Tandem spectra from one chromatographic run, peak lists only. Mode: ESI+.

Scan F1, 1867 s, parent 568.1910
371.1593 35
372.8060 5
445.2589 4
463.2058 3
465.2234 3
487.4296 6
505.4619 17
506.3470 4
508.4133 6
510.3617 9
519.2479 100
520.0543 5
522.6693 7
523.5331 39
536.4122 4
549.7649 7
550.4044 10
551.2671 12

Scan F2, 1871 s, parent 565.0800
341.2466 4
371.0221 100
433.4481 4
450.3713 5
476.6711 6
477.3066 4
489.5688 7
491.3586 7
505.3561 12
507.2563 10
515.8681 5
520.4230 6
522.0664 5
529.0115 4
546.5369 30
547.5696 46
548.3547 14
548.9865 6

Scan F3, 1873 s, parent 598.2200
281.0524 2
283.1693 2
355.0875 2
371.0956 11
372.1054 10
373.0873 31
447.2343 2
505.2181 6
519.2957 2
520.3612 8
521.1449 100
535.3428 2

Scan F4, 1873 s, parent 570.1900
311.3243 4
371.1357 9
372.1683 4
373.1028 36
374.1102 3
385.2540 5
465.2914 4
489.4037 3
507.4591 8
519.8409 5
521.1047 100
522.1367 3
524.9954 5
525.6813 5
535.3575 3
551.7308 2
552.4230 12
553.4293 12

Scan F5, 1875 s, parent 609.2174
195.0894 8
354.2534 8
355.1818 37
392.8658 9
405.0006 8
427.2647 11
528.3524 8
545.5431 12
549.5517 19
550.7662 9
563.4352 27
564.4963 24
567.1149 8
572.5287 12
573.4808 10
590.4686 92
591.5090 100
592.5490 16

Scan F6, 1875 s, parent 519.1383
109.0662 6
129.1691 7
132.9002 6
142.8813 6
149.0447 76
149.8651 7
167.0545 9
189.0646 7
202.0732 6
221.0832 8
255.1196 7
281.0513 76
292.9741 8
299.0613 100
307.9099 9
313.1740 7
343.8330 6
344.9753 36

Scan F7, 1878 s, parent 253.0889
59.0728 48
109.0831 7
111.0579 4
125.1290 8
141.1146 7
155.0479 4
165.0072 6
168.9519 9
174.9449 5
183.1167 4
193.0421 18
194.9561 82
197.0272 9
207.1278 13
209.0479 4
210.9826 88
217.0691 15
235.1890 100

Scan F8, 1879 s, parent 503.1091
147.0655 8
149.0449 100
167.0553 19
221.0844 19
239.0948 9
281.0513 55
299.0620 71
326.9661 11
341.0181 12
344.9764 45
359.0289 20
415.0367 38

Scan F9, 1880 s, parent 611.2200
149.0450 18
221.0842 31
222.0849 13
239.0945 13
240.0957 5
281.0515 10
282.0521 9
285.0098 24
286.0097 15
299.0618 15
300.0616 13
355.0699 60
356.0706 100
400.9843 9
401.9855 11
415.0403 4
416.0372 11
419.9940 8

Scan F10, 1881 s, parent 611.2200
221.0049 3
222.0002 5
281.0916 4
282.0012 5
355.0187 66
356.0293 100
356.9195 3
371.1189 4
372.0208 6
426.4211 5
506.1622 3
553.3971 3
565.6199 3
566.5216 3
578.0336 8
592.5089 5
593.5212 12
594.3241 6

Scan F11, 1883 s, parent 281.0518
105.0530 9
123.1063 6
149.0619 5
155.1393 6
169.0905 6
181.2314 4
193.1342 4
205.2089 5
207.1613 7
209.1641 5
221.1613 12
223.1773 8
235.2650 7
239.1467 9
245.1455 22
262.2523 6
263.1847 100
264.0799 7

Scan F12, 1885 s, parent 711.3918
523.4834 7
526.4749 11
538.5717 7
587.5858 9
613.5831 16
617.4108 10
623.2444 9
624.3618 12
635.0185 12
648.5785 19
651.6520 10
653.3148 100
655.4380 9
666.7504 7
675.5709 14
683.1464 8
693.5858 41
703.2018 7

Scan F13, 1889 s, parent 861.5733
213.0946 4
219.0708 6
486.2797 6
498.1983 11
524.2877 3
590.2904 2
592.2258 100
593.1990 4
598.4120 2
643.4750 4
647.6629 2
648.3004 15
676.6466 9
704.4951 2
760.3097 2
774.5297 3
787.5830 4
843.7395 8

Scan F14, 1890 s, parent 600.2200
371.1538 2
372.1116 3
373.0767 18
374.0883 11
375.0466 18
507.0794 6
521.3095 4
522.1911 11
523.1334 100
537.4871 3
540.3765 2
554.6937 2
582.5109 5
583.5248 3

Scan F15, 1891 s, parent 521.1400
281.0381 28
282.0135 13
283.0383 31
366.4316 3
461.3503 3
475.3276 2
476.3392 4
502.4643 15
503.4241 15
504.3752 7
505.1534 100

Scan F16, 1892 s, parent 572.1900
313.1118 5
366.2268 5
373.1284 19
375.1258 13
387.3694 11
473.2788 5
485.3397 5
491.4118 9
507.2539 6
509.2666 29
512.4371 8
514.2274 10
523.1036 100
526.4998 5
527.4146 14
554.3205 42
555.2870 26
563.5514 11

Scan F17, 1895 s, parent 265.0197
121.0760 7
123.0525 8
137.1231 11
149.1235 15
165.2020 7
167.1195 9
177.1432 7
181.2000 8
191.1151 11
193.2425 14
205.1198 12
209.1318 5
219.2164 9
221.1962 6
223.1129 5
246.2551 6
247.1211 100
248.0395 10

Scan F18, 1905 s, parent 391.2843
113.0599 34
148.9740 98
167.0220 19
233.1258 4
261.1303 20
279.1312 100
373.3147 5
391.2899 2

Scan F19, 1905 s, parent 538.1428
104.1070 92
149.0448 90
151.0412 25
167.0548 18
184.0733 28
221.0847 15
223.0641 13
281.0514 65
282.0510 29
283.0482 81
299.0616 77
300.0624 42
301.0590 100
346.9739 33
361.0267 23
417.0350 88
419.8532 21
478.8638 21

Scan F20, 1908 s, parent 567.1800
184.0645 20
223.0485 12
298.1019 7
339.2478 11
430.8045 8
435.3932 7
446.3622 7
469.5044 11
480.4287 10
504.2132 10
507.3294 23
508.6595 7
509.3216 7
521.9998 100
531.7720 11
548.5710 69
549.4717 71
550.4691 10

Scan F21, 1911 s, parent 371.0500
110.9997 4
129.0027 17
146.9730 15
160.9854 4
194.9815 16
241.0752 18
253.0465 3
259.1443 62
268.9393 3
294.9804 11
311.0440 10
312.9584 3
325.3064 4
326.1970 3
328.9680 94
343.3137 2
353.1754 18
355.0641 100

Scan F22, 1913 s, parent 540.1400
283.0266 9
284.0869 4
285.1501 5
355.4200 6
408.3203 4
459.4726 11
477.4801 32
479.6703 7
480.4234 6
481.4046 4
482.3199 8
495.4406 42
505.1843 4
507.1089 38
521.7285 11
522.5526 49
523.2112 100
524.0849 6

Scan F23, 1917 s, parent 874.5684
184.0545 6
575.5990 9
590.3462 10
601.6366 7
687.7683 5
689.6429 100
690.7104 6
702.4502 20
787.5676 28
788.4701 5
798.6329 5
806.7198 5
814.6886 6
824.5406 28
838.7015 5
842.7471 10
856.6306 38
857.8224 5

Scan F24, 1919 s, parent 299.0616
109.1014 85
199.0738 52
211.0495 55
243.1500 44
279.7398 48
280.2621 62
281.1890 100

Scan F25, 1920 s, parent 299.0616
121.1037 7
169.1616 12
198.9881 38
199.7774 12
225.2143 15
233.2486 8
239.1792 32
241.0320 7
253.1572 22
254.1376 14
257.2341 16
258.0376 9
263.2522 19
267.2283 8
271.2093 18
281.2817 100
282.1593 17
283.0166 38

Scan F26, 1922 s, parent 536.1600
147.0658 3
149.0449 48
167.0553 11
221.0842 12
223.0635 11
225.0429 2
239.0945 4
281.0513 76
297.0815 3
299.0619 100
326.9659 4
341.0181 11
344.9762 15
355.0681 2
359.0284 15
415.0367 60
503.1072 7

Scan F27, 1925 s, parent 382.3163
100.1090 2
103.0705 100
119.1513 2
175.0970 65
322.2235 5
323.8657 3
326.0956 4
336.3864 4
337.2527 34
340.9782 3
347.3518 5
364.2618 26
365.3232 13

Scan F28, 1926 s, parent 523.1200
183.9772 10
223.0475 28
224.9966 11
281.0158 44
282.0191 21
283.0353 36
297.0985 13
299.0410 27
300.9918 13
459.4793 14
460.3961 17
463.3453 11
465.2618 17
477.4881 29
478.4206 16
504.3542 37
505.2660 100
506.0954 18

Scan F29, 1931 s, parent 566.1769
223.1483 10
281.1001 26
297.0963 12
298.9922 19
329.2639 5
351.2913 5
372.1603 13
403.8894 5
424.6641 6
448.3886 9
503.3821 15
520.7256 62
521.3263 100
547.9274 13
548.5319 59
549.5284 15
550.3613 6
559.8946 10

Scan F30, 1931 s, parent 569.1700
370.8876 7
381.3215 9
451.1642 12
488.5851 7
493.4165 8
505.5442 22
506.4780 22
509.1723 39
511.1585 13
520.1795 21
523.4747 55
524.3248 80
525.1106 8
534.3949 8
539.4155 11
550.6860 29
551.4852 100
552.3483 20

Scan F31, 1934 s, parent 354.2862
103.0299 100
175.0197 73
266.9277 8
309.1816 4
336.1952 10
337.2097 38

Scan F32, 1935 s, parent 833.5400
207.9876 9
281.0621 14
355.0063 29
356.0461 19
357.0944 9
627.6028 11
647.6329 11
648.5818 80
649.6429 39
704.5059 8
714.5214 8
736.6860 13
746.5261 21
747.5470 100
760.5175 8
770.6320 26
774.6708 8
815.6968 20

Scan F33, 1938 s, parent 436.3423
98.9842 53
100.1121 100
107.9035 6
149.0229 63
164.1155 6
251.0461 13

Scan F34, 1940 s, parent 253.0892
133.1013 4
137.1482 4
139.1046 6
155.1442 5
169.1099 4
175.1971 5
177.0820 6
181.2335 4
193.0046 20
194.9812 45
197.1221 6
207.1843 14
211.0026 100
211.9389 7
217.2091 17
225.1848 8
235.1799 80
235.9142 8

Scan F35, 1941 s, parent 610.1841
149.0448 18
167.0551 3
221.0842 27
225.0433 2
239.0948 14
266.9990 5
281.0510 16
285.0096 28
299.0619 20
344.9760 6
355.0697 100
400.9849 11
415.0366 9
418.9944 7

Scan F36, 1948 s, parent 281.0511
104.9831 9
109.0343 4
123.0732 5
137.0550 6
163.1529 4
167.0715 5
191.2448 4
199.2038 6
205.1458 3
207.1187 10
221.1327 63
221.8398 4
223.1841 8
235.1036 7
239.2106 5
245.2331 15
253.1783 4
263.1185 100

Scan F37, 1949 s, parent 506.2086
155.1382 15
281.1096 6
282.0711 6
283.1477 15
371.0888 19
418.1896 6
443.3714 17
446.3234 18
447.3418 8
448.4015 8
460.4057 10
461.3055 100
470.5186 6
471.3748 5
487.3702 12
488.4110 47
489.2789 12
490.0857 19

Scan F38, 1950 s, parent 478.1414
123.0489 8
127.0721 11
141.0619 8
237.1139 95
348.2487 9
371.1133 22
397.2534 8
404.2313 12
415.2651 27
418.1119 20
419.0756 6
420.3385 9
429.0952 17
431.9008 8
432.7205 7
433.3710 100
460.2313 88
461.1478 80

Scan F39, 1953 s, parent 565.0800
137.1303 3
341.3138 8
346.2080 6
367.4448 3
371.0652 100
372.2576 3
469.6553 5
477.0531 8
489.4588 4
491.3127 7
502.5901 5
505.0805 10
507.3530 8
519.4191 9
520.4812 5
546.5906 22
547.4891 36
548.6326 6

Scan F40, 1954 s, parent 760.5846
183.9838 100
185.0480 4
281.0732 12
281.9866 6
282.9617 9
430.1711 3
431.0399 8
432.3073 4
503.1238 5
504.1958 9
505.1428 12
506.3601 4
575.5178 38
619.6316 4
715.4387 78
742.4059 7
743.4706 8
760.5928 7

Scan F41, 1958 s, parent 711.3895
208.1999 5
333.3250 3
451.4530 4
523.4861 4
526.5936 3
587.6016 3
599.3324 3
613.6439 5
617.9792 3
635.6241 3
648.6462 8
651.6506 8
653.3256 100
654.0074 8
666.4586 7
691.7908 5
693.5227 15
694.2283 3

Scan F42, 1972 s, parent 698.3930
221.1779 16
307.2031 22
330.0233 18
540.2993 18
574.5760 13
583.4921 14
600.6566 40
611.0422 14
617.4283 13
618.5983 20
622.3927 38
635.5051 43
636.6743 20
640.6102 30
645.4702 13
653.5403 65
680.4458 100
681.5186 71

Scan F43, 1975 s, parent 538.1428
222.9890 2
280.9549 10
282.0419 4
283.0020 7
296.9968 3
298.9101 3
475.3290 3
493.4338 3
505.0302 23
519.2379 2
520.3604 14
521.1091 100

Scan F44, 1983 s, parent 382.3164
103.0732 100
175.1083 46
294.1489 2
322.2232 6
323.2640 3
324.0430 3
337.2171 22
339.1507 4
341.1771 3
347.9262 2
364.3975 30
365.3829 7

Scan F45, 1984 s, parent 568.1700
329.3226 4
438.2430 5
463.4891 7
465.1836 5
477.4698 5
481.3205 12
483.1380 10
487.5551 12
492.4097 5
505.3625 46
510.6582 4
523.3707 100
525.5630 6
532.3724 4
538.7531 5
549.7900 12
550.4615 32
551.4762 19

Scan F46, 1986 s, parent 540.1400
281.0687 5
283.0795 6
301.1905 3
397.0715 6
435.3633 4
437.3995 4
455.3997 3
459.3345 5
466.3445 3
477.4407 27
482.2665 11
494.4421 4
495.4741 21
504.4034 3
507.0743 16
521.4564 10
522.5081 51
523.1798 100

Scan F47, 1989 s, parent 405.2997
99.1196 36
113.1437 25
127.1131 22
141.1418 33
148.9484 89
233.1566 12
247.1040 100
261.1061 41
265.2091 16
275.1082 52
289.1915 77
293.2332 20
307.3004 9
341.3480 12
342.1191 19
360.3372 9
387.3385 79
388.2776 13

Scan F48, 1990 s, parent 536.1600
147.0659 3
149.0449 43
167.0555 10
221.0842 12
223.0634 11
239.0952 4
281.0513 76
297.0826 3
299.0620 100
326.9655 4
341.0182 10
344.9766 13
355.0702 2
359.0290 16
415.0369 58
503.1075 10

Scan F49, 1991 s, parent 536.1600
281.0774 24
491.3921 2
503.1567 40
517.6511 2
518.5676 7
519.2097 100

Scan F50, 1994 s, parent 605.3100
160.9283 5
213.0593 5
224.9664 14
247.2628 6
249.1860 4
265.2233 20
267.2150 7
269.0930 19
279.0487 12
321.3140 5
335.2128 9
337.2291 18
399.0778 100
400.1796 11
531.5891 8
586.7701 10
587.5239 10
588.4460 6

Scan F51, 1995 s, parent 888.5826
385.3333 18
505.3128 16
510.2910 9
573.5297 8
603.9328 9
628.5986 14
703.5891 71
721.5553 10
790.7611 9
798.7139 9
801.6387 100
802.6277 10
807.2213 9
829.7291 11
830.7278 10
852.5431 12
870.6830 69
871.6254 23

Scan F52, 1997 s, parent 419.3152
126.9961 56
149.0297 6
205.0401 3
218.1711 3
261.1515 4
265.2555 7
275.0513 100
289.0693 4
293.0811 40
307.3763 3
356.2169 7
359.0897 6
361.1837 9
373.3839 5
374.2316 8
377.2205 5
401.2552 28
402.2448 4

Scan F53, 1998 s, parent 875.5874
394.1744 11
496.3979 9
552.4163 53
584.4625 9
601.5019 9
690.7769 58
714.5133 20
757.6642 14
770.6078 100
788.5355 16
802.7217 9
815.6248 9
819.6163 12
825.7454 11
830.6177 10
843.7035 21
857.5387 39
858.7008 8

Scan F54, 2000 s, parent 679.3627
184.0658 7
434.4832 8
494.4591 10
543.3755 10
549.3531 13
580.5608 8
605.4922 24
606.4546 22
616.5882 16
619.4060 15
621.4074 27
623.5203 14
633.6713 10
634.4673 13
643.4008 12
660.5904 25
661.5405 100
662.5040 32

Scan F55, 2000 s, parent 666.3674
215.1430 3
223.0518 4
271.2059 7
279.1146 9
335.1771 10
433.1540 6
453.1229 8
509.1848 41
565.2480 14
621.3101 100
622.3132 3

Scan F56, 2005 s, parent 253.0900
81.0411 4
95.1208 2
100.0978 2
123.1054 7
149.1066 2
169.0159 9
175.0882 9
177.0455 7
179.1150 4
193.0331 17
194.9703 20
197.0921 14
207.2377 18
210.9972 79
217.1043 15
225.0830 5
235.1342 100
235.9151 3

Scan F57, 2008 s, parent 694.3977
184.1094 18
401.1537 4
508.4030 6
509.5276 10
534.4276 5
551.6068 47
597.7541 4
606.4016 5
613.5781 8
617.5663 4
621.3119 100
622.3997 13
631.5581 12
634.6860 5
638.5782 6
649.5330 9
676.4784 34
677.5165 15

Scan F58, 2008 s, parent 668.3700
223.0520 2
271.2036 2
272.2078 4
273.2113 3
279.1147 4
280.1180 4
336.1793 5
337.1842 3
434.1553 3
454.1238 4
455.1265 2
509.1825 3
510.1879 17
511.1911 26
566.2504 3
567.2532 10
622.3126 12
623.3164 100

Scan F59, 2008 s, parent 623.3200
147.1170 5
148.1203 3
189.1638 2
190.1672 2
223.0520 1
239.0468 2
244.9976 5
295.1096 2
296.1131 2
321.0291 2
377.0919 4
378.0950 5
433.1542 24
434.1578 39
435.1602 13
510.1884 1
566.2513 2
623.3169 100

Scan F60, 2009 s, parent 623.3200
239.0983 3
295.1810 4
296.1691 3
321.1059 4
351.2684 3
352.2628 4
377.1658 8
378.1928 7
433.2939 48
434.2363 68
435.2167 11
453.2112 3
454.2087 5
509.3014 3
510.2903 11
566.3669 14
567.3613 3
623.3250 100

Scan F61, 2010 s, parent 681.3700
462.9356 10
475.4142 7
535.1967 8
583.5343 10
588.1929 7
599.6575 14
605.6639 8
617.6243 12
618.6804 24
619.5615 13
621.3422 57
622.3811 100
623.2252 9
624.4332 6
635.6646 18
636.6366 7
662.7687 18
663.6235 38

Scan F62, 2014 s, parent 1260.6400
654.2595 5
746.6728 4
820.7095 5
885.6978 2
945.1117 10
950.6395 100
1050.6584 14
1080.7767 4
1175.3599 2
1219.1713 6
1224.6058 15
1242.5109 4

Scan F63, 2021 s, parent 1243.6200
398.1665 11
551.3566 12
555.4724 11
567.4045 7
621.4667 62
622.4167 100
623.4079 37
701.6277 6
924.5288 19
989.0848 8
993.6095 4
1021.8396 5
1063.2061 18
1126.7233 10
1131.5532 9
1156.9105 9
1198.2535 11
1225.1354 15

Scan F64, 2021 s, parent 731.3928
96.0819 4
104.0325 4
119.9022 3
128.0169 3
128.8757 3
184.0731 100
185.0767 7
219.1733 12
230.8052 4
338.2473 8
403.9683 4
453.1070 7
481.2805 47
513.3029 8
533.9767 3
578.7301 3
686.7366 4
693.8123 4

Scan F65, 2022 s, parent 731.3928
183.9418 20
185.1125 3
338.2571 5
469.3673 2
481.2700 100
495.4992 2
513.3563 3
545.4662 2
546.4850 3
590.7469 4
633.4979 5
644.4520 3
654.5697 2
686.3589 6
699.4963 9
712.6857 3
713.5793 9
714.5354 4

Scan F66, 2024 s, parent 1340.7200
629.5092 3
699.8069 4
704.2066 4
718.4805 5
719.3114 100
720.3672 88
979.7358 5
1039.9768 4
1076.8658 4
1171.4865 7
1203.0907 4
1283.1997 10
1293.4908 4
1297.2782 4
1308.9393 4
1309.9858 7
1320.0835 8
1322.8954 16

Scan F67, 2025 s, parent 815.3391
183.9680 57
184.8777 5
194.9480 82
195.9622 22
337.1967 8
629.5820 8
630.6072 32
631.5931 100
632.3590 4
643.4435 3
674.6127 2
675.7142 4
718.6044 2
772.2333 2
797.6240 18
798.6097 19

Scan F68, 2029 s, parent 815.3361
116.9681 36
124.9995 3
184.0732 97
185.0773 4
195.0359 100
630.5601 3

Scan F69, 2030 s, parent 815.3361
184.0132 22
194.9931 100
628.7459 2
629.6495 31
630.6241 67
717.6077 2
796.6178 6
797.7435 6

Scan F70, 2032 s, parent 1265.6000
643.3262 57
644.3176 100
645.3329 61

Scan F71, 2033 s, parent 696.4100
184.1122 4
511.4790 22
553.5065 3
565.2905 3
572.6652 3
598.4474 6
615.5347 3
621.3357 100
622.3983 14
623.4000 12
632.9565 3
633.5568 10
637.5556 5
651.3812 11
654.4038 3
660.4330 3
678.3857 23
679.5084 15

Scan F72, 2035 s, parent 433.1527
159.0714 2
215.1266 8
222.9935 6
244.9662 12
279.1006 23
321.0339 32
322.9760 3
335.1596 4
377.0779 100
377.6826 6

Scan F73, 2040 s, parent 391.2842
113.1045 39
148.9747 100
166.9701 18
261.0959 25
279.0797 97
373.3448 7

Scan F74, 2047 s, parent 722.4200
100.1121 100
101.1154 33
184.0731 15
622.3029 2
623.3148 5

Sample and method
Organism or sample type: Mus musculus
Instrument: LTQ Orbitrap Velos
Time: 1 days
Material: lung
Method: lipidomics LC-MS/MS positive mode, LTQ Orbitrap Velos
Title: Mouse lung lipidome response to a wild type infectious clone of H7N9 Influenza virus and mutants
